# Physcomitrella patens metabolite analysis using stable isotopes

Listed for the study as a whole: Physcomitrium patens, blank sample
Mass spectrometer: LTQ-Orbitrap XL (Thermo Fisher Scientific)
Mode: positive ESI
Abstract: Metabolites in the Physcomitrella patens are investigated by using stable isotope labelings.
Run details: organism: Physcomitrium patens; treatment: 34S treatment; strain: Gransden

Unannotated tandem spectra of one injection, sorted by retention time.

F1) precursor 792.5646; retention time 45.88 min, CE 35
abundant: 613.3713 651.3602 692.3508 757.3821 774.5636 | less abundant: 287.3602 309.2455 361.3130 362.1926 595.5839 650.3044 691.4383 773.5759 775.3268

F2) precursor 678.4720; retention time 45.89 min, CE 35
abundant: 422.2679 659.3998 660.2951 | less abundant: 229.1703 371.4048 478.4534 496.3273 515.3751 610.7415 623.1931 641.5236 642.4562 658.7799 661.4202

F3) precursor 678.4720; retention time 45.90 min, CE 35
abundant: 422.3413 423.2253 496.2577 497.3976 661.2706 | less abundant: 440.2125 478.3710 581.2812 593.3707 598.6524 605.6030 621.1973 643.4686 647.2766

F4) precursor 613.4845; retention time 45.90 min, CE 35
abundant: 521.4360 595.3906 | less abundant: 287.2545 309.2675 313.2677 475.4371 503.4202 515.3929 529.4911 539.4257 577.4964 | low abundance: 359.3537 361.3651 501.4417

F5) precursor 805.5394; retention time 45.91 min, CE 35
abundant: 772.3270 773.4355 | less abundant: 479.4166 496.3304 548.4672 549.5028 589.3542 | low abundance: 478.3305 497.2449 567.2399 787.2754

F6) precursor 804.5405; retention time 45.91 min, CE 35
abundant: 772.4440 | less abundant: 478.2920 496.3936 548.4391 566.2932 589.3953 661.5883 785.3251 786.4648 | low abundance: 771.1477 787.1433

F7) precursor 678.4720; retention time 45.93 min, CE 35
abundant: 478.4971 659.2538 660.4342 | less abundant: 302.9815 373.1917 422.3425 479.5244 488.8327 496.3692 515.4659 625.5444 641.3300 642.2391 661.7040

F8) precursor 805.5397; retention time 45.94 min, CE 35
abundant: 772.3817 773.4587 | less abundant: 496.3790 497.4760 548.3066 549.3461 589.4378 | low abundance: 478.3990 566.3912 621.2904

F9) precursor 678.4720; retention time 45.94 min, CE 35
abundant: 422.2847 423.2633 479.4332 496.3152 497.4322 660.6403 661.5314 | less abundant: 453.7417 461.3426 478.3438 495.2484 589.5382 610.3591 633.2979

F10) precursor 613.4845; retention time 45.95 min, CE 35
abundant: 521.4770 595.4326 | less abundant: 285.2410 287.3055 309.2782 313.3254 503.4857 529.4044 539.4641 577.5016 | low abundance: 487.4115 501.4617 515.4780 557.4364

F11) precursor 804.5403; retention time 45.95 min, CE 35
abundant: 772.4100 | less abundant: 496.3625 548.2713 589.4244 771.7257 786.5381 | low abundance: 621.5358 641.6133 661.4391 785.2336

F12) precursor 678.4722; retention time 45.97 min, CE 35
abundant: 515.3027 659.3909 660.3677 | less abundant: 422.2907 496.2962 519.0119 535.5534 536.5922 537.6611 619.1899 632.0042 641.4599 642.4908 661.0941

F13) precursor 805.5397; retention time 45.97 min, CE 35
abundant: 772.5405 773.5262 | less abundant: 479.4812 496.4640 497.5612 548.4095 549.4086 | low abundance: 478.3271 567.4918 589.5408 590.4210 787.2101

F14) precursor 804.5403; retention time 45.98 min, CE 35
abundant: 772.4813 | less abundant: 478.3917 496.4529 548.3369 589.3897 771.7976 785.5301 786.4379 | low abundance: 566.4116 662.6556 705.4573

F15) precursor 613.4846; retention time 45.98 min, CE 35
abundant: 521.4660 595.4308 | less abundant: 285.3414 287.3014 309.3658 313.3029 503.3909 515.3306 529.3608 539.4182 | low abundance: 311.3476 475.3249 489.2650 577.4444

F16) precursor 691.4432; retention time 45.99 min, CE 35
abundant: 529.3463 | less abundant: 655.3794 673.4230 | low abundance: 511.4386 527.4755

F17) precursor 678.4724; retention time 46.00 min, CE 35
abundant: 422.3779 496.3837 536.4006 659.1146 659.8594 660.7314 661.5132 | less abundant: 373.0736 515.4716 516.1657 623.0208 624.0966 641.4443 643.4599

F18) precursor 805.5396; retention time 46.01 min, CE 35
abundant: 772.3612 773.3790 | less abundant: 479.2487 497.4261 548.5204 549.3788 589.2567 | low abundance: 478.3307 496.4729 567.3311

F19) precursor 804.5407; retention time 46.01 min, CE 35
abundant: 772.3469 | less abundant: 496.3854 548.4081 661.5925 | low abundance: 566.4373 589.4829 785.6885 786.4457

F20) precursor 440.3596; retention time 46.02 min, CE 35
abundant: 423.1499

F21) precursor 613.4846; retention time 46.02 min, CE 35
abundant: 521.4453 595.4658 | less abundant: 285.2679 287.3419 309.3200 311.1988 503.4009 529.4734 539.5471 | low abundance: 269.2797 361.2629 501.3718 515.4715 577.4997

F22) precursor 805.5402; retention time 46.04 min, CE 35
abundant: 772.3791 773.3994 774.4433 | less abundant: 417.4229 478.5604 496.2482 497.2666 549.3811 550.3339 566.2917 589.3909 762.6517 785.9138 786.9765

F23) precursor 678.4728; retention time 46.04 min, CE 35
abundant: 422.2270 478.4577 496.3396 536.6136 537.4728 642.1774 659.4087 660.3935 | less abundant: 373.3292 425.1501 495.4385 516.3512 580.6190 617.7185

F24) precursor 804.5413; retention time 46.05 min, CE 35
abundant: 548.2654 772.5358 | less abundant: 478.5075 496.2239 589.4099 771.7823 | low abundance: 566.2606 785.5633

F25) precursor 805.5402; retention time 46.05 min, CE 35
abundant: 773.3904 774.3857 | less abundant: 497.2332 549.2787 550.2569 762.4322 | low abundance: 479.4863 498.2581 567.3663 590.4002

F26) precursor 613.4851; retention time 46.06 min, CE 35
abundant: 521.4793 595.4348 | less abundant: 287.3593 309.2879 313.3749 503.4587 515.4622 529.3439 539.4191 | low abundance: 269.3382 285.2494 361.3059 501.5099 577.5863

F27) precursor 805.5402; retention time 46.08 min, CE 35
abundant: 772.4022 773.3755 774.5385 | less abundant: 478.4827 496.3763 497.2127 548.4038 549.3021 567.7680 589.3634 762.3423 785.4647 | low abundance: 479.4135 550.4956

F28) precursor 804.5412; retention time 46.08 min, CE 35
abundant: 772.4705 | less abundant: 478.3651 496.3962 548.3625 589.3802 771.8542 | low abundance: 642.5188 662.4448 760.6127 786.3212

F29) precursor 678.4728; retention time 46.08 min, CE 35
abundant: 363.1635 422.3130 478.5015 495.5991 496.4093 536.4153 537.4055 659.3257 660.3969 | less abundant: 440.1949 563.1747 597.1379 641.9271 642.6854

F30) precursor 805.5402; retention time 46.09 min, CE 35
abundant: 762.2982 773.6646 774.4594 | less abundant: 497.3234 498.4490 549.4313 550.2482 788.4949 | low abundance: 590.1175 664.0367 690.2742 708.5527

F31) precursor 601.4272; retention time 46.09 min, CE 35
abundant: 565.5229 582.6270 583.3467 | less abundant: 221.1328 223.2717 225.2152 233.1877 283.1604 361.2892 415.4274 491.3257 508.7478 509.5209 564.8990

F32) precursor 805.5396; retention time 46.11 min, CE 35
abundant: 772.2855 773.4202 774.5505 | less abundant: 479.4458 496.3124 497.2625 498.5015 548.4453 549.3885 589.3304 762.4443 786.3399 | low abundance: 567.3381 590.5047

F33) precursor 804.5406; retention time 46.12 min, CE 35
abundant: 772.3352 | less abundant: 478.3610 496.3130 548.5603 589.3707 | low abundance: 547.9235 661.6574 662.5712 786.4615

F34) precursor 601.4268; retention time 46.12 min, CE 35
abundant: 565.3534 582.7761 583.4279 | less abundant: 221.1997 225.1328 283.2930 285.1462 361.2885 375.3518 415.4896 491.3568 509.4111 547.3630 | low abundance: 527.4335

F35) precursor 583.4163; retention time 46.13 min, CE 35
abundant: 565.3591 | less abundant: 221.0818 233.2045 357.2637 361.3164 375.2416 415.4281 491.3530 525.3317 547.3476 | low abundance: 349.4057 483.3610 503.3141 509.2810

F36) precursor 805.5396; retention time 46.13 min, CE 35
abundant: 773.4091 774.4418 | less abundant: 479.4283 497.4705 549.4309 590.3878 762.4289 | low abundance: 496.5378 498.3664 550.4093 589.3653 690.4117 788.1507

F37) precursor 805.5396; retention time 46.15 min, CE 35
abundant: 772.3966 773.4814 774.5101 | less abundant: 478.5105 479.3861 496.5104 497.3868 548.3130 549.3802 589.3506 590.2500 641.5769 | low abundance: 550.4260 766.8929

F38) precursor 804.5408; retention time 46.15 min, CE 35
abundant: 772.4343 | less abundant: 478.5022 496.3344 548.3776 589.3591 | low abundance: 661.6689

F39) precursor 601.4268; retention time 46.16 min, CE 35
abundant: 565.3102 583.2740 | less abundant: 221.1686 225.1967 233.1010 361.3297 415.3337 491.4135 509.3717 | low abundance: 283.1147 349.2872 375.1887 521.3743 547.5650

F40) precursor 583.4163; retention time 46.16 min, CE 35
abundant: 565.4948 | less abundant: 221.1846 225.1500 233.2513 415.4035 491.5009 503.2574 525.2925 547.4848 564.7759 | low abundance: 361.2674 375.4346 483.3148 509.3340

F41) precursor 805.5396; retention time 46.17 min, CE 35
abundant: 773.3974 774.4004 | less abundant: 497.3044 549.5135 550.4414 762.4761 | low abundance: 479.4670 480.4378 498.3752 772.3876

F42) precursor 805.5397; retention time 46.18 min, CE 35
abundant: 772.4943 773.4233 774.4026 | less abundant: 478.7411 479.4283 496.2628 497.3696 548.3699 549.3433 589.3611 706.5408 771.8812 | low abundance: 550.4329 762.4389

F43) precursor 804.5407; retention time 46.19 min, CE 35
abundant: 772.4326 | less abundant: 478.5510 496.3027 548.5263 589.4213 | low abundance: 547.9249 566.2475

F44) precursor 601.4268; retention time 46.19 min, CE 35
abundant: 565.4124 582.7231 583.3922 | less abundant: 221.1157 225.1440 233.2499 283.2605 361.3890 375.2598 415.4236 491.3929 508.6851 509.4187 521.2576

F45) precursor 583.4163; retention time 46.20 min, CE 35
abundant: 565.4067 | less abundant: 221.1437 225.2486 233.2220 361.4444 415.3976 491.4608 503.2512 547.4879 564.6547 | low abundance: 349.2717 375.2933 509.4153 525.4644

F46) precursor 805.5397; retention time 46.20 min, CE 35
abundant: 773.5507 774.4564 | less abundant: 479.3802 497.3009 549.3046 550.2965 590.1611 762.5630 772.8040 | low abundance: 498.3842

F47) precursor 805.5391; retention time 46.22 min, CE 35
abundant: 772.3996 773.4726 774.4572 | less abundant: 496.4945 497.4622 549.3600 550.4128 589.4891 | low abundance: 325.2737 665.5861

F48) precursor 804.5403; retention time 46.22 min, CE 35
abundant: 772.3548 | less abundant: 478.4471 496.3345 548.4288 | low abundance: 589.5859

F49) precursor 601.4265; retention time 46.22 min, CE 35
abundant: 565.3419 582.6794 583.4052 | less abundant: 209.1149 221.1553 225.1182 233.1890 283.1295 361.4119 375.4022 415.3312 491.2649 508.6196 509.4078

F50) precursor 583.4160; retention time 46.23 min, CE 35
abundant: 565.3129 | less abundant: 221.1509 233.2222 361.2722 415.4513 491.3400 503.2845 525.3598 547.4153 | low abundance: 225.1418 343.3565 349.2673 375.3209 483.3566

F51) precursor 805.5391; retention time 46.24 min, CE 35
abundant: 773.6903 774.4319 | less abundant: 479.3751 497.5181 549.3423 550.3385 762.4279 772.8165 788.1340

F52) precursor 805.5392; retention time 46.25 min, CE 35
abundant: 772.3282 773.4218 774.4282 | less abundant: 478.5005 479.4040 496.3507 497.5515 548.2491 549.3807 566.6459 589.4154 | low abundance: 621.3466 661.5570 663.5846

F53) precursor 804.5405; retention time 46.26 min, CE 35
abundant: 772.3997 | less abundant: 478.3842 496.2742 548.4183 589.2598 | low abundance: 566.1809 771.7219

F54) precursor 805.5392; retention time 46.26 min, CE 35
abundant: 774.4761 | less abundant: 497.4155 498.4340 549.4293 590.3641 762.3583 773.3340 | low abundance: 480.4367 550.4862 567.2254 622.3703 665.3606 788.5604

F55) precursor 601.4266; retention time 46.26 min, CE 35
abundant: 509.3984 565.4222 582.8076 583.4703 | less abundant: 221.1576 225.1325 233.2769 361.2779 365.1527 375.3340 415.3889 491.3776 503.2050 547.3817

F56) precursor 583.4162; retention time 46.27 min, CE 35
abundant: 565.3643 | less abundant: 221.2086 233.2225 363.3273 375.2454 415.4073 491.5049 503.3289 525.4796 547.4183 | low abundance: 345.1957 361.3523 483.3612 507.4223

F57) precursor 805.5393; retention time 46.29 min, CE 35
abundant: 772.3912 773.3999 774.4926 | less abundant: 497.5955 548.2940 549.4403 550.4764 786.5775 | low abundance: 566.3594 590.4065 712.6430 762.4882 785.1001 785.9399

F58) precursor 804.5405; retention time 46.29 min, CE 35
abundant: 771.8866 772.5108 | less abundant: 478.4412 496.3329 548.4513 566.3552 589.3683

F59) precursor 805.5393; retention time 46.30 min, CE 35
abundant: 773.5293 774.4810 | less abundant: 480.4367 497.4813 549.3433 550.4351 690.5024 762.4023 | low abundance: 498.4412 613.6352 788.3751

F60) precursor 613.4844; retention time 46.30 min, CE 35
abundant: 521.4822 595.4792 | less abundant: 285.2655 287.3229 309.3524 311.3004 313.3649 501.4366 503.4348 515.5176 529.4336 539.4955 594.8398 | low abundance: 577.5333
